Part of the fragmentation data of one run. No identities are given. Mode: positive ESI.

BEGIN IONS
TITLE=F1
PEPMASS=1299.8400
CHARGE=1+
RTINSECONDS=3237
759.9294 100
758.8164 90
760.9565 40
1033.0040 19
1180.6975 16
1209.0442 16
1272.9027 15
1048.3009 14
1181.4807 13
1242.1707 12
END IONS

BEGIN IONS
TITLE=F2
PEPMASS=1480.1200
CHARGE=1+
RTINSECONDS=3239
759.8223 100
721.8124 87
758.8060 86
720.8075 80
760.8287 20
722.7714 18
773.8673 14
735.8560 12
772.8683 12
1420.4080 10
END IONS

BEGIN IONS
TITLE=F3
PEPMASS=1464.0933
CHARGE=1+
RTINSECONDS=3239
732.7623 100
758.7944 82
706.7542 50
705.8037 24
941.8784 22
759.7714 19
942.9102 15
746.7563 12
704.7782 12
772.8309 9
END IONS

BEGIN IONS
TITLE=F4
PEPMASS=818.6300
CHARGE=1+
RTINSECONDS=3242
184.1676 100
760.9409 26
800.9136 22
633.9174 13
759.8921 6
184.8656 5
631.8126 5
554.7141 4
632.8936 3
801.7965 3
END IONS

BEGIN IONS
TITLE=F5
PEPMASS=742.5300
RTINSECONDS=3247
601.7086 100
184.1804 63
683.6738 36
600.7174 23
599.7394 9
559.6370 6
END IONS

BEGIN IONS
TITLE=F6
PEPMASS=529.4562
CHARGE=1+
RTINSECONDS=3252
412.6791 100
511.7081 70
471.5047 53
523.5134 49
442.4361 25
363.4425 24
347.3488 22
391.8026 20
370.1991 19
413.3036 19
END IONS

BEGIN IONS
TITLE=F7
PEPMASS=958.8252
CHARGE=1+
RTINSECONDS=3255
940.9711 100
927.1273 44
793.9082 38
900.9240 32
575.8060 31
758.0083 30
817.7867 29
507.6560 28
941.8395 26
924.2926 25
END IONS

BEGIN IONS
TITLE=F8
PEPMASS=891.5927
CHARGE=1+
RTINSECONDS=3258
760.8434 100
759.8663 33
631.9678 25
758.8739 9
874.0436 7
607.6187 4
860.0635 2
761.7814 2
END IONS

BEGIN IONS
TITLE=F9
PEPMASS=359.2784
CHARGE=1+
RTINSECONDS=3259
135.0227 100
247.2387 81
117.0294 17
129.1705 10
342.3419 7
89.1191 7
105.1265 7
235.2805 7
245.1422 7
97.1201 5
END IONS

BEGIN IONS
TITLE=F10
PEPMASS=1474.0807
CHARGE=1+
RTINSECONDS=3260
716.8105 100
784.9224 84
758.8186 80
690.7380 47
759.8818 37
717.7788 37
772.8865 20
785.7903 20
691.8506 18
730.8967 14
END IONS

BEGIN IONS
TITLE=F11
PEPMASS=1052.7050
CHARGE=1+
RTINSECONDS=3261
1035.0237 100
548.7264 43
890.8588 12
872.9722 10
269.3055 9
566.6532 6
710.8945 4
549.5157 3
728.9907 2
END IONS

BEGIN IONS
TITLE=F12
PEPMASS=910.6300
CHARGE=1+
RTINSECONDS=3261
716.7001 100
603.7297 34
308.1033 23
575.7391 21
605.7664 16
724.7932 12
852.9596 10
878.7277 10
893.0520 9
715.5952 7
END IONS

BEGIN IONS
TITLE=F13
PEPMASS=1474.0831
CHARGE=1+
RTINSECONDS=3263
716.8688 100
758.8109 98
784.8252 77
690.8224 60
1471.6299 16
772.8236 14
967.9227 14
798.8354 14
730.8658 11
733.8593 9
END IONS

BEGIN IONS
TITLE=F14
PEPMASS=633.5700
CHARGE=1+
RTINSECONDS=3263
559.8111 100
558.8235 62
576.9323 26
199.1726 26
615.6768 26
577.7493 25
135.0767 21
265.3150 21
147.1706 19
540.9008 18
END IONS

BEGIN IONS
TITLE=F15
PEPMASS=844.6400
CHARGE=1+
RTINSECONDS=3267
659.8793 100
786.9271 70
759.7958 63
826.9617 28
184.1658 28
659.2073 19
657.8264 16
612.8643 15
185.1788 11
759.1033 11
END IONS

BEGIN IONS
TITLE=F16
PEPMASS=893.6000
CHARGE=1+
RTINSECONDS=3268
861.8329 100
633.8760 26
876.1222 13
632.8712 10
762.9086 9
761.8010 9
627.6892 7
631.8203 7
820.0469 6
760.8430 6
END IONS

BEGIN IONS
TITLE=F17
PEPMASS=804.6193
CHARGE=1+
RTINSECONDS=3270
184.1064 100
619.6445 53
745.7184 40
786.8488 22
605.7552 15
746.8562 9
663.9971 6
504.5541 6
621.8445 5
744.9005 4
END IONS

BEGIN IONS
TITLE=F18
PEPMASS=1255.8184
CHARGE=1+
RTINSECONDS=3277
746.7330 100
1238.2770 39
717.0638 37
1087.6056 37
717.7217 35
1196.2531 32
965.1128 30
1168.9652 27
652.9111 27
1033.2460 25
END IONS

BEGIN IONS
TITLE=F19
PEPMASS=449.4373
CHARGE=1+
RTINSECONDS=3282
183.1941 100
137.1486 87
169.1774 74
165.2050 66
179.2189 66
141.1584 35
111.1303 32
127.1670 27
324.0352 27
149.1420 19
END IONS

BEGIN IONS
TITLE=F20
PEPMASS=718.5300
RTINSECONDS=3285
576.8046 100
184.1998 55
577.6952 42
576.0803 17
185.1869 10
477.5445 3
END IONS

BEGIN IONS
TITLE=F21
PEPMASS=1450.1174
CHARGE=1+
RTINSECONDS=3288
692.7294 100
758.7776 77
772.7386 14
941.8212 12
706.7925 12
1391.5310 7
732.9154 5
875.9316 4
716.8164 4
759.7817 4
END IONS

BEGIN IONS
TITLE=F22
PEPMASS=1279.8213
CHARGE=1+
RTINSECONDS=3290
988.9807 100
509.9474 56
639.7218 53
695.7000 51
370.2689 49
1139.9995 49
953.9552 48
1138.3993 43
734.8133 43
1130.4740 35
END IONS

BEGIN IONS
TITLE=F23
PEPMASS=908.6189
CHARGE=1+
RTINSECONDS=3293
649.0012 100
876.8920 99
652.7016 70
256.0296 49
875.2480 48
735.8743 47
762.9965 46
311.3727 43
862.0573 39
642.9262 39
END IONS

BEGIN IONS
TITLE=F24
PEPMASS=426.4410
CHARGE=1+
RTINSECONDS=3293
106.9037 100
296.3301 75
91.0762 72
345.7464 71
225.2223 70
335.6664 69
171.1056 68
205.2281 67
302.1719 67
223.9084 66
END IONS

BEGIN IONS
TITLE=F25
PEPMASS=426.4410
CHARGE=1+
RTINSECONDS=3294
352.7592 100
424.3578 76
155.1730 73
338.6782 69
328.9653 68
382.4134 63
378.6638 62
233.1778 56
368.7020 56
235.1955 55
END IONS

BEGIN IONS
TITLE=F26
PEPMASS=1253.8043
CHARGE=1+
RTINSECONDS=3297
1222.2365 100
1087.6725 89
502.4731 82
1024.2941 74
1228.7004 71
761.2373 64
981.8750 59
321.2635 57
1236.9641 54
326.9373 53
END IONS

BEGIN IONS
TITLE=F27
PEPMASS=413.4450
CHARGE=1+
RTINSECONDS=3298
296.7358 100
341.6720 55
300.7573 53
313.2952 36
121.9730 31
378.8634 23
213.2388 21
330.3900 19
323.8078 17
217.1711 17
END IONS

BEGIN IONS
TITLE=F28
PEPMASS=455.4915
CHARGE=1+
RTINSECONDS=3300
437.5331 100
425.6699 37
399.3704 31
218.0035 28
339.6595 24
421.4676 18
402.6985 17
424.7389 16
396.7373 14
329.3814 14
END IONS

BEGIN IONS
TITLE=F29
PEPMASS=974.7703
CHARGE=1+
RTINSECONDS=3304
495.2651 100
551.3279 48
439.2030 42
281.2471 10
309.2781 10
368.3885 9
310.2814 8
282.2506 8
607.3885 7
383.1387 4
END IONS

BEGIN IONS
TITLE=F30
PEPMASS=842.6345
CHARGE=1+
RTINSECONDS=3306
657.8353 100
784.8748 26
184.1632 25
656.9292 14
658.7418 4
824.8296 4
655.8477 3
659.6080 3
587.9248 2
END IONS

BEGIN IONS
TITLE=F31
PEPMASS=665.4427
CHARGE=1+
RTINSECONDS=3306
647.8184 100
609.5833 86
608.5649 79
646.9261 62
553.4745 26
607.6016 26
630.8384 26
184.1743 24
629.8568 23
605.8790 16
END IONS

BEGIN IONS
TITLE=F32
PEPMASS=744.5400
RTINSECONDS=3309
603.7649 100
184.1711 17
602.7977 13
601.7515 8
185.1848 4
604.6582 2
END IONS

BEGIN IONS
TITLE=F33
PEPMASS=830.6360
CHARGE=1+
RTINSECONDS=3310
645.8013 100
771.6815 74
184.1015 65
772.8772 44
575.7854 25
812.9272 15
631.8741 14
743.8335 13
647.8608 12
644.9000 11
END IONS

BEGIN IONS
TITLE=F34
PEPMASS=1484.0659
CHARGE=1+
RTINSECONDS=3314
601.6991 100
602.6824 85
742.7206 70
743.7109 65
718.8646 2
768.8315 2
END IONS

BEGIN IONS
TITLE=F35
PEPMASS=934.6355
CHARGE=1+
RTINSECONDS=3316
916.9331 100
629.6902 90
917.7474 88
896.8915 59
859.6832 52
587.6769 45
740.8274 44
466.5524 42
674.7833 40
750.8798 39
END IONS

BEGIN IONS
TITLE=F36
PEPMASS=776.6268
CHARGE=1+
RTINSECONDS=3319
184.0732 100
186.0775 33
185.0770 29
187.0809 6
125.0002 3
95.0854 3
END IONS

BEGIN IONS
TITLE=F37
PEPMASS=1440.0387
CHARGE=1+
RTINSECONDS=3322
184.0730 100
185.0764 18
601.5184 14
1297.6786 8
1262.4926 7
605.5244 6
186.0772 5
1262.9817 5
1300.7075 4
1165.6810 4
END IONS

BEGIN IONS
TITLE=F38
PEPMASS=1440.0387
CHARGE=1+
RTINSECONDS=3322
601.7371 100
742.7412 68
698.6765 29
720.8124 12
719.8212 10
965.0026 8
721.8431 5
718.8456 4
743.4773 4
741.6735 2
END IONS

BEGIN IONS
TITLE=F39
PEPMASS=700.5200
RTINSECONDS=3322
365.4137 100
364.4038 76
366.4354 49
682.7651 28
336.4127 26
681.7095 20
335.4096 16
337.3844 13
391.4521 9
390.4106 7
END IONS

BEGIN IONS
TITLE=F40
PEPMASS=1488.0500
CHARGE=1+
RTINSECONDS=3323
772.8151 100
716.7614 90
698.7463 73
605.7123 36
1013.1136 31
742.7686 25
768.8962 19
746.8892 19
769.8434 17
784.8638 16
END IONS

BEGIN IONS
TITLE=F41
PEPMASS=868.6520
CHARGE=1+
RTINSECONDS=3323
810.9535 100
683.7788 85
850.9380 51
184.1164 44
836.8949 21
605.8228 12
851.8053 12
809.9977 12
561.7203 10
307.2249 9
END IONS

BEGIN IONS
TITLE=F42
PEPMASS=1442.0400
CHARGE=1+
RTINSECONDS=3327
602.7329 100
743.7993 82
601.7543 58
603.8593 53
742.7133 49
744.8414 45
699.7405 34
700.7308 19
698.7767 17
967.1051 15
END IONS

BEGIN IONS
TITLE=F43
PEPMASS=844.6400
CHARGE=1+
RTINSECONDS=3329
659.7891 100
184.1087 33
826.8623 20
658.8556 17
657.8849 10
786.9141 5
785.8669 5
589.8236 5
784.8557 3
660.7272 3
END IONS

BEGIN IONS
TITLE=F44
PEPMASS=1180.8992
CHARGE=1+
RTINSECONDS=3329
309.3475 100
309.9510 12
353.4151 11
441.4370 6
1164.1989 3
END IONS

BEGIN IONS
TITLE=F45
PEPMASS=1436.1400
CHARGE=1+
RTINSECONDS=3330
718.8645 100
719.8152 15
732.8511 14
717.8524 9
716.8669 8
901.9493 7
720.8314 3
1377.5033 2
731.8859 2
END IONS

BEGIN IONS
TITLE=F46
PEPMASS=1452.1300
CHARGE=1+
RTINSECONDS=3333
718.8185 100
734.8184 67
748.8264 14
732.8599 14
717.9091 12
735.7863 11
917.8611 10
716.7863 8
719.7521 8
1393.4843 4
END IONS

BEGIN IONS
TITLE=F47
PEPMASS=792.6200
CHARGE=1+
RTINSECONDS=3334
607.7988 100
606.8306 19
651.7581 13
605.8370 13
612.8589 12
630.9052 3
184.2014 3
614.8339 2
END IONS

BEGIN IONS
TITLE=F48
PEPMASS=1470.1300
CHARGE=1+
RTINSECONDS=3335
735.8405 100
734.8805 92
736.8052 19
749.8530 16
748.8793 13
918.9205 7
917.9222 5
1410.4899 5
750.8314 3
1411.4535 2
END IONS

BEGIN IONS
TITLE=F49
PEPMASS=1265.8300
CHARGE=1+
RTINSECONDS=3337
1248.2386 100
1258.0551 63
1246.5959 58
1184.9066 55
530.6334 46
601.4103 46
398.0614 44
413.9190 43
750.9744 43
844.8086 43
END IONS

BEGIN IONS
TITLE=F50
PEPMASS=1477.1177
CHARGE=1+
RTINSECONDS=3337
744.8590 100
734.8407 64
743.8696 20
735.8221 19
742.8270 18
758.8538 13
748.8206 12
917.9106 9
718.8733 7
759.8095 5
END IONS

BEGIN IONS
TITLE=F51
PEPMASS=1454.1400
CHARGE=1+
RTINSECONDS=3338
719.8149 100
718.8071 86
735.7889 67
734.8199 56
720.8075 20
736.8154 15
749.8342 14
733.8870 12
732.8270 10
918.8995 10
END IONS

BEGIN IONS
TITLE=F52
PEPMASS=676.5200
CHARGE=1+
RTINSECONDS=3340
365.4186 100
364.4445 64
366.3913 58
658.7557 29
312.3899 20
311.3768 13
367.0687 5
657.8024 4
391.4680 4
535.7708 4
END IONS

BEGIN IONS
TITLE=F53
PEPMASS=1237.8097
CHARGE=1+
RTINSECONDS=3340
830.8434 100
940.7572 95
997.0438 89
570.5350 81
489.3329 65
725.2835 63
1171.0930 63
600.3683 59
669.3579 59
1230.1416 54
END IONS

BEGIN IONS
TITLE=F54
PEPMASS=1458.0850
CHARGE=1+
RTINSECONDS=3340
734.9009 100
742.8503 48
721.8372 29
716.7397 27
719.8246 23
601.8246 18
720.8135 15
736.9816 14
1403.2672 14
738.8325 12
END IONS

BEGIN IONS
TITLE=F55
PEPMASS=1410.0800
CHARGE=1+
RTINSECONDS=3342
735.8972 100
858.9036 65
732.9385 43
736.9050 42
1398.9078 41
718.8225 39
308.1497 38
1237.7347 34
859.8790 33
1371.8438 31
END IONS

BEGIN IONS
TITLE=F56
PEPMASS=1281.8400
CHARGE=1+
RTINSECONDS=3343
744.8268 100
783.6450 74
1264.5385 72
329.8481 68
718.9544 67
916.3790 57
1210.1946 55
626.9130 50
537.7017 46
774.1621 42
END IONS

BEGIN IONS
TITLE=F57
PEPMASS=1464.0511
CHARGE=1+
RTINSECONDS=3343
744.7802 100
745.9050 100
674.7434 94
719.8271 89
718.7884 86
605.8026 73
1013.1222 46
364.3869 39
746.8967 38
730.7383 26
END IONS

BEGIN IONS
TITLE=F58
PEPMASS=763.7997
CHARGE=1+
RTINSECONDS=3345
184.0731 100
185.0767 35
186.0775 31
623.4996 10
187.0811 8
601.5161 7
164.0081 7
146.9817 6
120.9660 5
705.4773 2
END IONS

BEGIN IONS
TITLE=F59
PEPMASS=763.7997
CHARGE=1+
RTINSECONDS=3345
623.7401 100
705.7264 71
721.6917 51
184.1467 49
579.8532 34
185.1563 19
187.2390 6
624.6547 5
641.7755 4
722.5569 4
END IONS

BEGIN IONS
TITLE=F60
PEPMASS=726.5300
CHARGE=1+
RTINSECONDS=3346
391.3985 100
390.4295 82
392.3922 38
708.7354 21
336.3413 20
707.7194 20
335.3523 13
546.6948 9
337.3714 7
362.3690 3
END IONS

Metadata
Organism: Homo sapiens
Acquired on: LTQ Orbitrap Velos
Study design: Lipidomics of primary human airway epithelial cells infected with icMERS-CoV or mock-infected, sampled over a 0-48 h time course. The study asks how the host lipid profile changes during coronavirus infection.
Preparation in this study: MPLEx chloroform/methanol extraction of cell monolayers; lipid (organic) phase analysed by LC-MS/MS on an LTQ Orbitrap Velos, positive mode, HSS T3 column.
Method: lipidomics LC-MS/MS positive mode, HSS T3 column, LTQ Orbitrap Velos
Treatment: icMERS-CoV infection
Time: 0 h
Material: primary human airway epithelial cells
Title: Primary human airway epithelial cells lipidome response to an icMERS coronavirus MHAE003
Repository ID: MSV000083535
